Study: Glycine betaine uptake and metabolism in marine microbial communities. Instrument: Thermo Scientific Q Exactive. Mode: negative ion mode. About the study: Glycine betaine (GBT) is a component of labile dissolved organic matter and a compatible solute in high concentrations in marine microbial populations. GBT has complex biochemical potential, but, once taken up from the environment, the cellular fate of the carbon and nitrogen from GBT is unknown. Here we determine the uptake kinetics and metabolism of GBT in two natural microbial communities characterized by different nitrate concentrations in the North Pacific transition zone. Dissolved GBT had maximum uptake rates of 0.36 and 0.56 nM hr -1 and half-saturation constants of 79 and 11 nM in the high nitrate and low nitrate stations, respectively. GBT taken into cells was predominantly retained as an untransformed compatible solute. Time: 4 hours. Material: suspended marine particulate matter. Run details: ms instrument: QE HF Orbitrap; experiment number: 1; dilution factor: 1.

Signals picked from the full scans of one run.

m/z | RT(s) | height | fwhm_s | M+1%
167.8360 | 592 | 5.2e5 | 6 | -
171.8308 | 592 | 3.2e5 | 6 | -
170.8326 | 592 | 2.4e5 | 10 | -
61.0275 | 592 | 1.6e5 | 7 | -
168.8354 | 592 | 1.4e5 | 8 | -
137.8908 | 592 | 9.3e4 | 8 | -
227.9948 | 593 | 1.5e5 | 17 | -
166.0536 | 594 | 5.2e5 | 64 | -
346.8723 | 594 | 1.9e5 | 44 | -
60.9787 | 595 | 3.4e5 | 11 | -
61.0269 | 595 | 2.6e5 | 18 | -
175.0618 | 595 | 1.7e5 | 6 | -
147.0667 | 595 | 1.6e5 | 14 | -
293.1760 | 595 | 1.2e5 | 17 | -
123.9010 | 596 | 4.3e5 | 58 | -
61.0052 | 596 | 2.8e5 | 6 | -
214.0809 | 597 | 2.7e5 | 6 | -
115.0390 | 597 | 2.0e5 | 7 | -
348.8701 | 597 | 1.8e5 | 33 | -
253.0932 | 598 | 2.0e5 | 11 | -
214.9334 | 598 | 9.7e4 | 15 | -
95.0240 | 599 | 1.8e5 | 23 | -
122.9664 | 599 | 1.2e5 | 8 | -
92.0243 | 600 | 5.0e5 | 5 | -
148.0507 | 600 | 3.8e5 | 6 | -
68.0130 | 600 | 3.5e5 | 10 | -
163.0617 | 600 | 3.0e5 | 15 | -
136.0506 | 600 | 3.0e5 | 14 | -
107.0433 | 600 | 2.7e5 | 22 | -
159.0666 | 600 | 2.6e5 | 13 | -
122.0349 | 600 | 2.6e5 | 28 | -
81.0446 | 600 | 2.5e5 | 22 | -
133.0510 | 600 | 2.3e5 | 22 | -
110.0349 | 600 | 1.8e5 | 24 | -
173.0824 | 600 | 1.6e5 | 13 | -
111.0553 | 600 | 1.5e5 | 6 | -
101.0233 | 600 | 1.2e5 | 25 | -
60.9566 | 601 | 2.6e5 | 12 | -
60.9789 | 601 | 2.2e5 | 28 | -
61.9982 | 601 | 2.0e5 | 15 | -
256.2364 | 601 | 1.3e5 | 16 | -
87.0440 | 602 | 2.6e5 | 24 | -
92.0494 | 602 | 1.3e5 | 14 | -
206.9521 | 602 | 8.9e4 | 6 | -
187.0616 | 603 | 1.3e5 | 6 | -
138.0187 | 603 | 8.6e4 | 9 | -
130.0400 | 604 | 2.9e5 | 7 | -
101.0596 | 604 | 2.3e5 | 10 | -
80.9156 | 604 | 2.0e5 | 77 | -
144.0558 | 604 | 1.7e5 | 17 | -
171.1384 | 604 | 1.6e5 | 53 | -
117.0182 | 605 | 1.4e5 | 44 | -
169.0083 | 605 | 1.1e5 | 15 | -
85.0283 | 606 | 1.4e5 | 30 | -
181.0713 | 606 | 1.0e5 | 6 | -
95.9790 | 606 | 9.8e4 | 5 | -
71.0127 | 607 | 5.0e5 | 19 | -
140.9645 | 607 | 3.6e5 | 4 | -
114.9352 | 607 | 2.4e5 | 29 | -
129.0183 | 608 | 3.7e5 | 15 | -
114.0185 | 609 | 1.4e5 | 20 | -
99.0189 | 609 | 1.3e5 | 23 | -
129.0912 | 609 | 1.3e5 | 41 | -
122.9665 | 609 | 1.2e5 | 18 | -
116.9275 | 610 | 5.3e5 | 35 | -
65.0134 | 610 | 4.2e5 | 5 | -
82.0286 | 610 | 3.8e5 | 8 | -
68.0130 | 610 | 3.4e5 | 7 | -
63.9995 | 610 | 1.6e5 | 22 | -
91.0290 | 611 | 6.1e5 | 26 | -
111.0553 | 611 | 2.0e5 | 13 | -
124.0506 | 611 | 2.0e5 | 15 | -
60.9790 | 612 | 2.3e5 | 27 | -
61.0059 | 613 | 2.2e5 | 15 | -
92.0494 | 613 | 1.7e5 | 12 | -
177.0775 | 613 | 1.3e5 | 16 | -
157.0115 | 613 | 1.2e5 | 17 | -
238.9486 | 615 | 2.0e5 | 53 | -
222.9147 | 615 | 1.7e5 | 130 | -
102.0549 | 615 | 1.7e5 | 40 | -
61.0269 | 615 | 2.9e5 | 18 | -
293.1763 | 616 | 1.5e5 | 12 | -
272.9247 | 616 | 8.9e4 | 11 | -
133.9841 | 617 | 1.4e5 | 6 | -
256.2365 | 617 | 1.2e5 | 12 | -
203.0924 | 617 | 9.7e4 | 11 | -
256.9467 | 617 | 8.1e4 | 10 | -
101.0233 | 618 | 1.2e5 | 8 | -
60.9669 | 619 | 2.9e5 | 10 | -
114.0186 | 619 | 1.5e5 | 13 | -
280.9057 | 619 | 1.5e5 | 54 | -
198.9556 | 619 | 9.8e4 | 5 | -
143.1068 | 620 | 2.1e5 | 47 | -
157.0512 | 621 | 6.3e5 | 5 | -
130.0401 | 621 | 6.1e5 | 4 | -
120.0557 | 621 | 5.2e5 | 4 | -
171.0668 | 621 | 4.9e5 | 5 | -
105.0447 | 621 | 4.5e5 | 7 | -
121.0509 | 621 | 4.5e5 | 5 | -
133.0510 | 621 | 4.2e5 | 6 | -
118.0400 | 621 | 4.0e5 | 4 | -
148.0508 | 621 | 3.8e5 | 6 | -
159.0667 | 621 | 3.6e5 | 5 | -
134.0350 | 621 | 3.2e5 | 7 | -
186.0780 | 621 | 3.1e5 | 4 | -
198.0781 | 621 | 2.7e5 | 5 | -
189.0775 | 621 | 2.4e5 | 6 | -
147.0668 | 621 | 2.4e5 | 7 | -
144.0558 | 621 | 2.3e5 | 5 | -
162.0666 | 621 | 2.2e5 | 6 | -
146.0715 | 621 | 1.7e5 | 17 | -
80.0105 | 621 | 1.5e5 | 68 | -
112.9845 | 621 | 1.4e5 | 32 | -
177.0774 | 621 | 9.5e4 | 7 | -
100.0392 | 621 | 9.1e4 | 5 | -
227.9969 | 622 | 1.8e5 | 18 | -
60.9796 | 623 | 3.3e5 | 25 | -
87.0076 | 623 | 2.1e5 | 6 | -
237.1244 | 625 | 1.6e5 | 13 | -
199.1698 | 625 | 1.2e5 | 30 | -
127.0503 | 626 | 1.2e5 | 8 | -
61.0270 | 627 | 3.0e5 | 24 | -
117.0183 | 627 | 1.2e5 | 5 | -
146.0238 | 629 | 1.5e5 | 74 | -
88.0028 | 630 | 1.4e5 | 17 | -
72.9919 | 630 | 1.1e5 | 7 | -
85.0283 | 631 | 1.3e5 | 21 | -
173.0813 | 632 | 2.3e5 | 9 | -
162.9592 | 632 | 1.5e5 | 14 | -
275.0753 | 633 | 1.6e5 | 12 | -
217.0482 | 633 | 1.5e5 | 10 | -
116.9334 | 635 | 1.4e5 | 18 | -
61.0057 | 637 | 2.1e5 | 23 | -
239.9498 | 637 | 7.2e4 | 6 | -
60.9570 | 637 | 2.3e5 | 9 | -
177.0776 | 637 | 8.5e4 | 7 | -
137.9396 | 637 | 8.3e4 | 9 | -
348.8697 | 638 | 1.3e5 | 21 | -
114.9351 | 639 | 2.2e5 | 8 | -
227.9934 | 639 | 2.0e5 | 45 | -
124.0506 | 639 | 1.4e5 | 7 | -
110.0349 | 639 | 1.1e5 | 7 | -
114.0186 | 640 | 1.2e5 | 9 | -
108.0193 | 640 | 1.2e5 | 7 | -
190.9745 | 640 | 1.1e5 | 12 | -
289.0700 | 640 | 1.1e5 | 13 | -
125.8990 | 641 | 2.1e5 | 44 | -
134.9597 | 642 | 2.0e5 | 21 | -
107.0433 | 642 | 1.6e5 | 9 | -
93.0083 | 642 | 1.3e5 | 6 | -
146.0716 | 642 | 1.3e5 | 8 | -
78.9177 | 643 | 1.8e5 | 11 | -
214.9335 | 643 | 1.0e5 | 33 | -
272.9248 | 643 | 9.5e4 | 10 | -
93.0334 | 644 | 3.0e5 | 27 | -
101.0233 | 644 | 1.7e5 | 16 | -
102.0549 | 644 | 1.3e5 | 6 | -
208.9343 | 647 | 2.4e5 | 9 | -
60.9668 | 647 | 2.1e5 | 19 | -
210.0592 | 647 | 2.0e5 | 16 | -
232.9246 | 647 | 1.7e5 | 6 | -
174.9539 | 647 | 1.4e5 | 10 | -
327.1202 | 647 | 1.4e5 | 11 | -
117.0183 | 647 | 1.2e5 | 26 | -
95.9790 | 648 | 4.9e5 | 17 | -
96.9763 | 648 | 3.2e5 | 18 | -
114.9352 | 648 | 2.4e5 | 28 | -
112.9846 | 648 | 1.2e5 | 15 | -
96.9837 | 648 | 9.9e4 | 7 | -
68.0130 | 649 | 3.5e5 | 14 | -
121.0509 | 649 | 3.4e5 | 21 | -
173.9568 | 649 | 2.2e5 | 10 | -
136.0507 | 649 | 4.4e5 | 6 | -
130.0401 | 649 | 4.2e5 | 13 | -
105.0447 | 649 | 3.7e5 | 49 | -
82.0399 | 649 | 3.5e5 | 7 | -
131.0353 | 649 | 3.5e5 | 17 | -
120.0556 | 649 | 3.4e5 | 9 | -
157.0512 | 649 | 3.3e5 | 27 | -
147.0668 | 649 | 2.4e5 | 57 | -
95.0239 | 649 | 2.1e5 | 15 | -
138.0663 | 649 | 1.9e5 | 13 | -
161.0452 | 649 | 1.2e5 | 18 | -
194.9055 | 650 | 3.6e5 | 20 | -
293.1765 | 650 | 1.2e5 | 10 | -
111.0189 | 650 | 8.6e4 | 13 | -
171.1383 | 651 | 1.3e5 | 7 | -
96.0080 | 651 | 8.5e4 | 13 | -
128.0341 | 652 | 1.2e5 | 12 | -
65.9972 | 653 | 2.1e5 | 9 | -
114.0186 | 653 | 1.8e5 | 11 | -
164.0345 | 653 | 1.1e5 | 6 | -
89.0232 | 653 | 1.0e5 | 10 | -
61.0269 | 654 | 3.1e5 | 10 | -
141.0005 | 654 | 1.3e5 | 21 | -
79.9562 | 655 | 2.1e5 | 17 | -
111.0553 | 655 | 1.6e5 | 31 | -
63.9995 | 655 | 1.4e5 | 9 | -
163.9992 | 655 | 1.3e5 | 7 | -
99.0188 | 655 | 1.1e5 | 7 | -
